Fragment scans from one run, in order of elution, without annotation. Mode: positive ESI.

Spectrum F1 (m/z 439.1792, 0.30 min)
strong (>30%): 231.086 167.033
medium (5-30%): 232.087 213.074 199.058
weak (<5%): 211.958 200.059 158.980 141.052 49.024

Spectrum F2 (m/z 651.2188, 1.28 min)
strong (>30%): 337.104
medium (5-30%): 615.239 477.050 373.015 363.850 338.125 337.157 306.856 290.807 211.096

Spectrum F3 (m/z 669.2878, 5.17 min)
strong (>30%): 390.035 283.019
medium (5-30%): 527.185 515.065 374.044 357.171 337.113 306.028 193.055 114.100

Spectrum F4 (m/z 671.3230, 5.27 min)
strong (>30%): 671.326
medium (5-30%): 509.279 413.150 391.040 390.038 372.021 337.100 292.073 165.060 84.084

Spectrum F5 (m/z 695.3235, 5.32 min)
strong (>30%): 695.323
medium (5-30%): 412.023 392.056 381.186 363.979 351.266 349.272 297.949 269.135 179.070

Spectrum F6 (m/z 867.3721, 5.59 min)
strong (>30%): 453.169
medium (5-30%): 455.169 454.171
weak (<5%): 456.175 454.258 451.263 438.200 437.195 198.096 165.791

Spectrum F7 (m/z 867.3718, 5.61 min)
strong (>30%): 453.168
medium (5-30%): 455.168 454.170
weak (<5%): 511.278 456.164 453.255 438.198 437.192 368.964 301.838

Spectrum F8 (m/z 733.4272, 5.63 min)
strong (>30%): 438.196 437.193
medium (5-30%): 439.202
weak (<5%): 436.476 335.334 319.177 233.213 175.036 117.090 57.024

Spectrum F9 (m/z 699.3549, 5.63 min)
strong (>30%): 699.354
medium (5-30%): 697.339 537.298 437.193
weak (<5%): 491.432 415.241 365.114 278.055 261.224 243.211

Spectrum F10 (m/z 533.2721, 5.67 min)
strong (>30%): 533.273
medium (5-30%): 484.267 264.108 244.055 232.133 215.179 181.030 123.009 102.091 93.072

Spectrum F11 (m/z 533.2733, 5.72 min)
strong (>30%): 533.273
medium (5-30%): 140.071
weak (<5%): 371.215 278.168 276.126 275.125 239.182 175.028 91.060 79.063

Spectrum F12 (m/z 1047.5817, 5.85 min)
strong (>30%): 536.290 535.287
medium (5-30%): 537.290 351.257
weak (<5%): 536.210 535.365 461.288 352.255 241.196 180.117

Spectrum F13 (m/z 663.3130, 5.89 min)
strong (>30%): 350.204 349.200 337.104
medium (5-30%): 388.232 383.179 348.188 339.113 338.111 203.115 164.043

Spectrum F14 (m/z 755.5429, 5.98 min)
strong (>30%): 389.266
medium (5-30%): 419.279 391.245 390.269 389.229
weak (<5%): 421.304 417.268 372.263 360.219 359.220

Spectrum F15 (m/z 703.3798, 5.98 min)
strong (>30%): 337.107
medium (5-30%): 701.367 390.267 389.326 389.265 359.221 339.116 338.105 335.220 102.930

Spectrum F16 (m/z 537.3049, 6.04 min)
strong (>30%): 537.305
medium (5-30%): 491.359 375.188 363.055 257.144 251.171 219.031 202.122 143.045 105.089

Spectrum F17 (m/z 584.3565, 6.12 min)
strong (>30%): 526.284 525.283
medium (5-30%): 544.365 527.286 482.256 481.257 425.265 367.194
weak (<5%): 525.148 104.108

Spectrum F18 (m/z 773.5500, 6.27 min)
strong (>30%): 390.266 389.267
medium (5-30%): 423.237 411.256 408.278 407.273 406.238 391.246 387.239 131.069

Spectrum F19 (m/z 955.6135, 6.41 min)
strong (>30%): 520.325 519.325 518.321
medium (5-30%): 522.352 516.492 482.262 459.326 438.301 184.073 104.108

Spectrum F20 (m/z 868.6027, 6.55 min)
strong (>30%): 504.341
medium (5-30%): 520.315 506.351 505.343 483.369 482.363 446.271 445.267 415.399 104.107

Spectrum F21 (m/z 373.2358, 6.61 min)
strong (>30%): 373.234
medium (5-30%): 371.274 356.227 326.339 312.323 267.179 262.119 163.158 97.065 85.100

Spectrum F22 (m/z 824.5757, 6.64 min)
strong (>30%): 505.342 504.343 445.269
medium (5-30%): 506.351 502.319 446.268 443.249 374.231 373.235 104.106

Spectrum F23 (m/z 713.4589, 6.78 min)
strong (>30%): 374.237 373.237 364.217 363.215
medium (5-30%): 504.340 397.237 375.250 337.105 245.152 184.069

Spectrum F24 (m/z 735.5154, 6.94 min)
strong (>30%): 389.264 371.255 369.241
medium (5-30%): 390.272 372.259 370.242
weak (<5%): 403.280 373.238 367.176 335.257

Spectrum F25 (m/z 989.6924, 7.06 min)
strong (>30%): 525.371 524.370
medium (5-30%): 738.647 546.353 526.379 510.292 466.332 207.997 140.065 104.106

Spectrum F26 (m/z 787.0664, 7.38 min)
strong (>30%): 533.380 532.373
medium (5-30%): 534.388 474.318 473.298 347.199 345.150 158.104 105.110 104.107

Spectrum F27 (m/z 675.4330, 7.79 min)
strong (>30%): 349.213
medium (5-30%): 673.527 351.244 350.215 337.110 295.152 203.064 163.148 138.093 104.109

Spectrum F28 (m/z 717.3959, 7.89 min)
strong (>30%): 404.285 403.282 385.273 337.105
medium (5-30%): 404.356 371.259 364.286 339.122 338.156 338.109

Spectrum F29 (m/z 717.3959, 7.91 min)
strong (>30%): 404.286 403.283 385.270 338.109 337.104
medium (5-30%): 405.283 371.262 341.162 339.178 337.152

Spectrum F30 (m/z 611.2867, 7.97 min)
strong (>30%): 611.284 568.297 567.298 535.269 184.072
medium (5-30%): 594.266 593.271 569.305 169.099 162.202

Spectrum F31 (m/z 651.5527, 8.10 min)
strong (>30%): 339.288 338.275 337.272 337.106
medium (5-30%): 340.287 339.102 338.110 283.123 256.109 184.070

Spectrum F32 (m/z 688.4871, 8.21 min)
strong (>30%): 688.485 630.416 629.418 506.429 146.984
medium (5-30%): 669.347 505.426 345.202 184.075 165.091

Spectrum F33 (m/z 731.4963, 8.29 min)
strong (>30%): 377.242
medium (5-30%): 385.277 378.249 371.255 256.125 244.129 191.053 184.114 151.161 79.070

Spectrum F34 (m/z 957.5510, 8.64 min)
strong (>30%): 957.556
medium (5-30%): 612.470 611.458 336.270 335.256 334.244 333.244 260.209 259.206 242.201

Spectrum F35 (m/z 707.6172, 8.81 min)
strong (>30%): 366.309 365.303
medium (5-30%): 367.316 299.007 284.956 222.025 212.906 184.077 169.162 88.041

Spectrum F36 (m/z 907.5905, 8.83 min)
strong (>30%): 907.588
medium (5-30%): 587.294 560.401 493.317 485.262 422.323 388.292 334.281 183.982 136.087

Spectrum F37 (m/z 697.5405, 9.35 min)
strong (>30%): 694.602 355.073 350.280 349.276
medium (5-30%): 347.260 338.107 312.299 294.221 196.089 184.072

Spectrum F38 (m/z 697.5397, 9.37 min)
strong (>30%): 349.275
medium (5-30%): 466.534 350.281 347.259 310.283 293.210 212.155 195.011 132.991 105.075

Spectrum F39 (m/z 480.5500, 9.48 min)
strong (>30%): 480.551
medium (5-30%): 352.927 337.104 117.098
weak (<5%): 361.193 228.266 186.894 184.076 112.081 101.063

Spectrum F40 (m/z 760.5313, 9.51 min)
strong (>30%): 760.537
medium (5-30%): 758.607 613.422 486.260 373.242 296.130 287.141 284.175 248.027 157.126

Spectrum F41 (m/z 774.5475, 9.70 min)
strong (>30%): 774.540
medium (5-30%): 612.486 607.356 385.202 379.102 325.169 311.130 259.105 123.948 107.967

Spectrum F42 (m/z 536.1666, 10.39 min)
strong (>30%): 300.064 299.061 282.283 149.046
medium (5-30%): 415.041 345.976 344.980 301.067 284.296 281.051

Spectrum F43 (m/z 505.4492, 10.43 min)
strong (>30%): 457.268 444.249 331.329 275.919 219.052 216.003 206.893 195.976 177.073 90.966

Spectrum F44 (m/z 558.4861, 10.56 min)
strong (>30%): 558.488
medium (5-30%): 446.030 371.156 352.901 335.117 242.291 179.105 147.018 125.026 97.077

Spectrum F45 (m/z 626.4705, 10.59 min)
strong (>30%): 558.485
medium (5-30%): 559.486 558.563 558.344 456.374 372.270 371.260 346.158 313.165 254.816

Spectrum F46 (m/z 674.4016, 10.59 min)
strong (>30%): 559.489 558.487
medium (5-30%): 618.477 587.539 441.210 367.168 343.129 263.836 258.008 147.018

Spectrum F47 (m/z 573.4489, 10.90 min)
strong (>30%): 573.446
medium (5-30%): 451.001 371.160 302.896 205.171 181.082 169.120 158.968 123.046 101.059

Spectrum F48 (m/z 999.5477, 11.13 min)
strong (>30%): 337.105
medium (5-30%): 762.856 685.435 611.936 424.209 414.169 339.107 338.107 337.168 87.100

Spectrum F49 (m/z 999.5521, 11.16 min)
strong (>30%): 337.105
medium (5-30%): 686.450 685.532 685.434 681.753 338.110 301.097 299.007 117.090 111.084

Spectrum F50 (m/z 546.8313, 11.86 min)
strong (>30%): 480.228 429.124 342.867 337.108 304.916 284.914 226.952 216.921 103.016 90.978

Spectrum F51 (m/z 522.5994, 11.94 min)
strong (>30%): 522.599
medium (5-30%): 305.126 271.313 270.321 266.183 235.090 168.906 147.020 123.115 104.012

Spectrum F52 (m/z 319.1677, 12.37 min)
strong (>30%): 319.169 213.111
medium (5-30%): 261.111 259.125 238.117 237.110 236.103 139.074 107.062 93.934

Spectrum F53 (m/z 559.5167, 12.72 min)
strong (>30%): 559.515
medium (5-30%): 359.184 333.201 226.947 218.924 216.921 177.981 158.968 157.036 87.978

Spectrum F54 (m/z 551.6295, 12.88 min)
strong (>30%): 551.629 451.255 229.005 222.982 218.922 216.924 191.050 191.026 180.958 147.017

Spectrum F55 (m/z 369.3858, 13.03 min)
strong (>30%): 369.384 324.328
medium (5-30%): 352.337 313.184 273.157 233.022 230.142 225.107 195.966 176.072

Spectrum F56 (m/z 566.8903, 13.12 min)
strong (>30%): 226.952 158.966 90.979
medium (5-30%): 565.115 238.958 227.959 216.940 176.069 160.972 135.001

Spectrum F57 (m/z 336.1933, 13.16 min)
strong (>30%): 336.194 296.151 213.118 172.087 107.061
medium (5-30%): 255.135 238.120 237.118 214.106 124.090

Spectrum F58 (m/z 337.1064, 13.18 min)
strong (>30%): 296.153 214.098
medium (5-30%): 320.164 319.173 279.139 254.139 238.104 213.124 196.085 124.086

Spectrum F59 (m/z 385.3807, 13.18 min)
strong (>30%): 324.327
medium (5-30%): 343.174 327.379 325.331 303.129 269.045 259.906 251.083 207.136 111.118

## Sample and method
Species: Porites
Mass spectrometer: maXis
Study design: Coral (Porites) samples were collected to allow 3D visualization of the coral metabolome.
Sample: material: coral tissue
Project: 3D Coral Metabolomics
MassIVE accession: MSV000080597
